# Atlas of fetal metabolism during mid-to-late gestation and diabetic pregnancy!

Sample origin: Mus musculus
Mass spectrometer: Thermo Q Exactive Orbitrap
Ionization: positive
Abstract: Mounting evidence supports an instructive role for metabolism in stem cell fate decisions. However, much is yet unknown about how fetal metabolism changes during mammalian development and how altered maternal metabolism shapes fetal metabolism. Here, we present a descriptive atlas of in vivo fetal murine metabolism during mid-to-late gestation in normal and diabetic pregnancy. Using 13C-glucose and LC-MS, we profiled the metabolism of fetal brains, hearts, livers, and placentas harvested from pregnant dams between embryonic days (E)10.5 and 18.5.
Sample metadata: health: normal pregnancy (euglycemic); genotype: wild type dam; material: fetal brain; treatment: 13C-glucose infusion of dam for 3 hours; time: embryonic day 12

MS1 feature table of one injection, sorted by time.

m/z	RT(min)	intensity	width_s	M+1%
431.071	8.35	1.8e5	19	-
356.086	8.35	1.5e5	19	-
176.031	8.35	1.1e5	19	-
310.112	8.35	9.1e4	19	32
190.047	8.35	9.1e4	13	-
360.149	8.35	8.2e4	31	-
359.095	8.35	5.6e4	19	-
373.110	8.35	4.8e4	16	-
345.079	8.35	3.2e4	13	-
312.119	8.35	3.1e4	16	-
306.075	8.35	2.9e4	13	-
205.081	8.40	2.2e5	19	-
445.059	8.40	2.1e5	19	-
606.143	8.40	1.3e5	16	-
384.055	8.40	1.0e5	16	-
212.179	8.40	7.2e4	32	-
317.064	8.40	6.1e4	25	-
252.143	8.40	5.9e4	607	-
455.074	8.40	5.6e4	19	-
442.183	8.40	3.1e4	16	-
282.027	8.40	3.1e4	22	-
322.036	8.40	2.5e4	16	-
508.108	8.40	2.2e4	16	-
656.095	8.45	1.0e5	16	-
400.243	8.45	1.0e5	475	-
260.052	8.45	8.3e4	19	-
300.037	8.45	7.7e4	28	-
867.128	8.45	3.9e4	12	-
171.137	8.45	2.7e4	89	-
432.236	8.45	2.2e4	25	-
332.184	8.45	2.0e4	111	-
239.148	8.45	1.8e4	16	-
191.066	8.51	2.4e5	19	-
845.148	8.51	1.7e5	16	-
315.105	8.51	1.5e5	16	-
195.016	8.51	1.3e5	19	-
213.094	8.51	1.1e5	79	-
216.013	8.51	1.1e5	22	-
483.044	8.51	9.0e4	16	-
613.103	8.51	6.8e4	19	-
536.077	8.51	6.2e4	16	-
367.112	8.51	6.2e4	22	-
342.068	8.51	5.5e4	19	-
422.034	8.51	5.1e4	16	-
138.055	8.51	4.9e4	19	-
172.071	8.51	4.2e4	25	-
630.069	8.51	4.2e4	22	-
122.995	8.51	4.1e4	16	-
70.456	8.51	3.8e4	12	-
249.998	8.51	3.7e4	22	-
841.102	8.51	3.1e4	16	-
255.064	8.51	3.0e4	22	-
123.979	8.51	2.9e4	19	-
275.038	8.51	2.7e4	16	-
176.066	8.51	2.3e4	13	-
256.094	8.51	2.2e4	22	-
244.190	8.51	2.1e4	19	-
168.065	8.51	2.0e4	51	-
405.008	8.51	2.0e4	16	-
167.045	8.51	1.9e4	12	-
732.551	8.51	1.7e4	28	-
150.018	8.51	1.6e4	12	-
639.070	8.56	2.3e5	13	23
168.029	8.56	1.8e5	19	-
212.122	8.56	1.2e5	19	-
212.022	8.56	1.1e5	19	-
184.096	8.56	9.5e4	28	-
248.075	8.56	9.4e4	19	-
615.152	8.56	8.8e4	19	-
212.176	8.56	8.5e4	41	-
614.107	8.56	8.3e4	19	36
382.147	8.56	5.3e4	16	-
257.041	8.56	5.3e4	16	-
850.105	8.56	5.2e4	13	-
631.133	8.56	4.6e4	19	-
239.031	8.56	3.4e4	16	-
180.086	8.56	3.0e4	63	-
630.130	8.56	2.7e4	16	-
279.118	8.56	2.6e4	28	-
347.166	8.56	2.3e4	12	-
519.125	8.56	2.1e4	16	-
165.113	8.56	1.9e4	158	-
235.092	8.61	1.6e5	19	-
775.132	8.61	7.8e4	9	-
431.045	8.61	7.1e4	22	-
146.027	8.61	5.9e4	25	-
491.030	8.61	5.7e4	19	-
433.052	8.61	4.7e4	19	-
348.069	8.61	3.8e4	28	-
432.048	8.61	3.4e4	16	-
639.122	8.61	3.1e4	35	-
101.071	8.61	2.8e4	147	-
157.097	8.61	2.3e4	175	-
166.097	8.61	1.9e4	121	-
212.012	8.66	1.3e5	38	-
749.105	8.66	9.5e4	16	-
375.043	8.66	8.1e4	16	-
241.048	8.66	6.9e4	22	-
212.080	8.66	5.7e4	32	-
780.088	8.66	5.3e4	13	-
